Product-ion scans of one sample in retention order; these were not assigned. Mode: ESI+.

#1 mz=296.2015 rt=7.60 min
[
[296.2003, 999]
[277.1046, 439]
[274.1881, 99]
[252.1746, 58]
[251.0867, 564]
[233.0755, 304]
[225.0711, 149]
[215.0284, 49]
[207.0602, 598]
[205.0971, 313]
[189.0502, 156]
[183.0831, 398]
[182.0745, 49]
[181.0429, 288]
[163.0331, 287]
[161.0701, 388]
[148.0604, 58]
[145.0214, 129]
[139.0568, 65]
[137.0165, 48]
[126.0471, 66]
[100.9935, 61]
]

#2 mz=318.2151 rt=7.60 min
[
[318.2154, 999]
[296.2034, 114]
[278.1083, 64]
[277.1026, 378]
[251.0868, 472]
[233.0773, 223]
[227.1122, 208]
[225.0715, 154]
[207.0602, 278]
[205.0979, 118]
[189.0487, 100]
[183.0838, 84]
[181.0432, 170]
[163.0314, 142]
[161.0694, 175]
[151.0695, 58]
[150.0671, 453]
[149.0642, 554]
[145.0217, 76]
[139.0565, 54]
[106.0401, 115]
[105.0359, 265]
]

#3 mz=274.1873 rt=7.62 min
[
[274.1875, 837]
[252.0883, 98]
[251.0862, 897]
[233.0764, 549]
[225.0697, 320]
[208.0634, 65]
[207.0595, 999]
[205.0471, 71]
[189.0474, 230]
[183.0833, 767]
[181.0440, 498]
[164.0359, 80]
[163.0321, 552]
[161.0700, 600]
[160.0630, 77]
[148.0628, 263]
[145.0215, 266]
[139.0554, 297]
[137.0161, 125]
[126.0478, 137]
[119.0037, 148]
[100.9954, 117]
]

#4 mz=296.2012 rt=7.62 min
[
[296.2017, 999]
[277.1042, 420]
[275.1979, 54]
[274.1883, 186]
[273.1819, 65]
[251.0880, 739]
[233.0782, 517]
[225.0719, 220]
[207.0602, 702]
[205.0962, 375]
[189.0471, 199]
[183.0829, 408]
[182.0724, 54]
[181.0442, 267]
[163.0314, 344]
[161.0690, 395]
[148.0596, 76]
[145.0221, 173]
[139.0569, 84]
[119.0047, 197]
[100.9933, 90]
]

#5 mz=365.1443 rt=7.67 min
[
[365.1451, 999]
[362.7449, 83]
[362.2378, 50]
[336.1981, 66]
[335.1956, 495]
[318.1896, 60]
[317.1838, 358]
[277.1011, 39]
[251.0871, 82]
[243.1059, 59]
[233.0723, 53]
[207.0576, 35]
[189.0448, 37]
[163.0313, 43]
[105.0357, 46]
]

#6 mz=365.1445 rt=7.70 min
[
[365.1448, 999]
[362.7358, 38]
[336.1989, 109]
[335.1977, 367]
[318.1874, 72]
[317.1886, 211]
[243.1047, 52]
[163.0813, 48]
[145.0260, 30]
[105.0351, 41]
]

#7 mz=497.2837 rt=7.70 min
[
[497.2832, 999]
[495.3556, 7]
[442.2229, 33]
[441.2199, 147]
[437.2621, 7]
[424.2113, 7]
[423.2085, 20]
[396.2149, 10]
[395.2137, 41]
[385.1562, 14]
[368.1459, 8]
[367.2206, 14]
[367.1461, 21]
[339.1468, 9]
[295.1584, 6]
[293.1409, 13]
[184.0775, 6]
[177.1154, 6]
[151.0424, 8]
[133.0889, 8]
]

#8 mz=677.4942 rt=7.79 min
[
[677.4946, 999]
[675.4813, 6]
[367.1531, 6]
[366.1473, 54]
[365.1436, 274]
[338.1143, 19]
[337.1122, 117]
[184.0788, 12]
[133.0882, 9]
]

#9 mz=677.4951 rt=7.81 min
[
[677.4946, 999]
[675.4766, 7]
[367.1480, 7]
[366.1460, 52]
[365.1438, 264]
[338.1147, 20]
[337.1116, 112]
[184.0782, 11]
[133.0886, 7]
]

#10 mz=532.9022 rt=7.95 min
[
[531.3904, 999]
[530.3602, 46]
[530.2396, 42]
[529.3676, 41]
[389.2731, 41]
[367.2003, 58]
[329.2506, 51]
[207.1379, 58]
[175.1420, 62]
[157.1227, 113]
[117.0949, 70]
[108.0867, 96]
[99.0813, 89]
[87.0461, 119]
]

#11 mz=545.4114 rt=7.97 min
[
[545.4122, 999]
[543.3936, 13]
[542.8410, 6]
[542.3400, 7]
[505.3421, 7]
[447.3052, 16]
[389.2622, 9]
[359.2160, 6]
[338.1148, 12]
[337.1106, 45]
[313.1982, 7]
[233.0816, 6]
[175.1356, 7]
[165.0948, 6]
[117.0929, 10]
[89.0626, 5]
]

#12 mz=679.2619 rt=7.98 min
[
[677.4918, 322]
[368.2065, 33]
[367.2012, 133]
[367.1519, 22]
[366.1455, 203]
[365.1425, 999]
[338.1148, 94]
[337.1103, 422]
[184.0746, 24]
[133.0875, 20]
]

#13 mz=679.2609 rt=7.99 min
[
[677.4915, 438]
[368.2012, 22]
[367.2001, 86]
[367.1478, 30]
[366.1455, 211]
[365.1422, 999]
[338.1137, 99]
[337.1108, 423]
]

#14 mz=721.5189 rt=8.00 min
[
[721.5184, 999]
[719.4982, 22]
[719.4539, 20]
[719.3886, 9]
[718.4529, 20]
[405.3157, 5]
[337.1131, 7]
[333.2816, 5]
[289.2582, 7]
[283.2815, 6]
[282.2807, 6]
[209.1243, 7]
[207.1393, 5]
[185.0780, 6]
[184.0769, 111]
[175.0805, 5]
[151.1140, 5]
[149.0601, 5]
[133.0877, 17]
[89.0605, 23]
[85.1057, 6]
]

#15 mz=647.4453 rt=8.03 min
[
[645.4572, 38]
[645.4191, 28]
[362.2135, 89]
[361.2110, 427]
[344.2036, 182]
[343.2001, 763]
[338.1154, 86]
[337.1109, 999]
]

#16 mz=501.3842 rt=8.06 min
[
[501.3830, 999]
[499.3826, 286]
[499.3045, 23]
[498.3737, 22]
[498.3363, 20]
[290.2628, 14]
[289.2644, 14]
[133.0881, 20]
]

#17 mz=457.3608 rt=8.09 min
[
[457.3564, 999]
[455.3589, 249]
[442.4514, 46]
[440.3629, 18]
[439.3672, 34]
[437.3513, 43]
[422.3520, 37]
[421.3547, 152]
[337.2077, 25]
[229.1701, 24]
[215.1866, 26]
[175.1478, 19]
[173.1372, 22]
[159.1209, 31]
[149.1285, 25]
[149.0625, 20]
[140.0681, 38]
[135.1207, 28]
[133.0834, 19]
[121.1001, 18]
[109.1012, 29]
]

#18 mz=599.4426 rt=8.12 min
[
[597.8608, 64]
[597.3607, 189]
[597.2762, 26]
[596.4225, 28]
[377.2175, 25]
[365.1420, 48]
[356.2214, 31]
[355.2217, 182]
[339.2097, 26]
[338.2153, 172]
[337.2099, 999]
[320.2016, 47]
[319.2008, 136]
[283.1521, 22]
[188.1075, 20]
[177.1161, 27]
[133.0884, 42]
[89.0604, 24]
]

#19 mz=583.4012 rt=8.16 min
[
[583.4026, 999]
[581.8883, 5]
[581.3941, 15]
[581.3354, 6]
[580.8950, 17]
[580.3904, 29]
[563.3892, 18]
[506.3453, 11]
[505.3452, 22]
[447.2952, 15]
[389.2569, 18]
[371.2447, 7]
[337.1065, 10]
[331.2146, 9]
[313.2403, 10]
[313.2034, 11]
[267.1609, 22]
[233.1834, 5]
[175.1361, 13]
[157.1060, 7]
[117.0907, 25]
[89.0609, 8]
]

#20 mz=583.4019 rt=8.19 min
[
[583.4020, 999]
[581.4146, 16]
[581.3750, 8]
[580.8879, 14]
[580.3923, 42]
[580.3359, 9]
[563.3844, 19]
[505.3456, 18]
[447.2976, 12]
[389.2552, 20]
[357.2668, 8]
[337.1090, 12]
[331.2130, 16]
[313.2060, 13]
[291.2133, 9]
[267.1602, 25]
[233.1808, 9]
[186.1266, 11]
[175.1354, 23]
[157.1048, 18]
[133.0870, 9]
[117.0936, 32]
]

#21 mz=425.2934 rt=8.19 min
[
[425.2935, 999]
[199.0049, 55]
[180.9915, 399]
[162.9810, 172]
[152.9970, 347]
[134.9853, 95]
]

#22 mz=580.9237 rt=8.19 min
[
[578.3967, 233]
[577.8807, 301]
[577.3828, 208]
[563.3860, 113]
[505.3448, 125]
[449.1951, 115]
[447.3009, 252]
[393.1361, 114]
[389.2541, 220]
[337.1093, 119]
[319.0620, 260]
[313.2018, 149]
[267.1596, 380]
[265.1479, 127]
[263.9987, 137]
[262.9992, 999]
[237.0574, 130]
[235.0031, 267]
[233.1812, 161]
[180.9923, 463]
[175.1356, 324]
[117.0934, 342]
]

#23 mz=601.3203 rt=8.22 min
[
[601.3198, 999]
[546.2586, 42]
[545.2563, 167]
[528.2500, 44]
[527.2449, 153]
[501.2649, 45]
[500.2525, 30]
[499.2503, 94]
[472.1851, 19]
[471.1821, 92]
[445.2021, 13]
[443.1847, 34]
[427.1917, 14]
[415.1188, 13]
[316.1051, 54]
[315.1016, 353]
[260.0428, 18]
[259.0383, 134]
[213.0319, 12]
[197.0803, 13]
[179.0710, 110]
[177.0312, 25]
]

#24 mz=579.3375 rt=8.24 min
[
[449.1989, 68]
[393.1362, 56]
[375.1269, 59]
[337.0726, 33]
[319.0630, 138]
[293.1190, 24]
[291.0673, 30]
[281.0098, 45]
[275.0724, 29]
[264.0030, 83]
[262.9992, 999]
[244.9882, 190]
[237.0555, 79]
[236.0080, 24]
[235.0038, 367]
[219.0083, 84]
[216.9926, 71]
[199.0031, 99]
[191.0134, 29]
[180.9925, 509]
[162.9823, 75]
[152.9970, 76]
]

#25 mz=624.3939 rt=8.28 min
[
[622.0364, 999]
[558.0208, 34]
[540.0127, 104]
[477.9964, 41]
[475.9997, 20]
[262.9987, 24]
]

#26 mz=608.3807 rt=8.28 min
[
[608.3808, 999]
[606.3968, 51]
[606.3319, 45]
[605.4138, 109]
[605.3422, 87]
[445.3167, 88]
[411.1455, 84]
[401.2907, 140]
[367.1136, 73]
[357.2654, 153]
[331.1796, 44]
[323.0930, 121]
[267.1595, 85]
[215.1320, 69]
[209.0614, 73]
[175.1336, 51]
[169.0314, 61]
[134.0953, 45]
[133.0883, 63]
[125.0015, 89]
[109.1019, 48]
[89.0603, 74]
]

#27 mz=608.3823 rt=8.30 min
[
[608.3777, 999]
[606.3856, 38]
[605.4012, 41]
[605.3354, 59]
[603.4153, 65]
[455.1709, 52]
[445.3139, 96]
[402.2943, 87]
[401.2942, 129]
[375.1946, 49]
[371.2437, 45]
[367.1218, 120]
[357.2666, 83]
[337.1081, 51]
[323.0874, 78]
[265.1245, 48]
[215.1312, 44]
[133.0875, 76]
[125.0019, 113]
[117.0927, 68]
[89.0649, 48]
[85.1045, 38]
]

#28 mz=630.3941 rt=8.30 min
[
[630.3932, 999]
[627.4603, 81]
[627.4130, 68]
[595.3232, 39]
[582.3846, 33]
[507.2759, 35]
[499.2094, 39]
[489.3475, 68]
[455.1742, 87]
[446.3163, 38]
[445.3183, 76]
[402.2926, 35]
[401.2924, 89]
[383.2842, 40]
[367.1159, 111]
[357.2640, 47]
[339.2534, 35]
[323.0930, 122]
[169.0261, 73]
[133.0884, 46]
[125.0025, 44]
[89.0607, 86]
]

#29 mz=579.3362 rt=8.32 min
[
[577.3911, 231]
[576.3950, 116]
[576.3412, 53]
[437.2305, 130]
[375.1240, 76]
[357.2665, 112]
[338.1131, 85]
[337.1088, 90]
[319.0628, 161]
[281.0101, 83]
[264.0033, 64]
[262.9991, 999]
[244.9868, 217]
[237.0567, 104]
[235.0031, 424]
[219.0083, 99]
[216.9892, 52]
[199.0031, 130]
[180.9914, 472]
[162.9803, 98]
[152.9979, 60]
[115.0769, 60]
]

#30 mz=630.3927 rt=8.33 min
[
[630.3940, 999]
[628.4326, 29]
[627.4399, 64]
[621.4273, 46]
[595.3191, 33]
[577.3990, 46]
[533.3735, 28]
[499.2101, 27]
[489.3468, 62]
[455.1673, 29]
[446.3214, 27]
[445.3186, 89]
[411.1454, 62]
[401.2956, 39]
[367.1153, 61]
[323.0883, 46]
[257.0817, 36]
[169.0280, 31]
[133.0876, 40]
[125.0017, 50]
[89.0612, 40]
[85.1040, 31]
]

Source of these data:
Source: Homo sapiens
MS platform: maXis
Preparation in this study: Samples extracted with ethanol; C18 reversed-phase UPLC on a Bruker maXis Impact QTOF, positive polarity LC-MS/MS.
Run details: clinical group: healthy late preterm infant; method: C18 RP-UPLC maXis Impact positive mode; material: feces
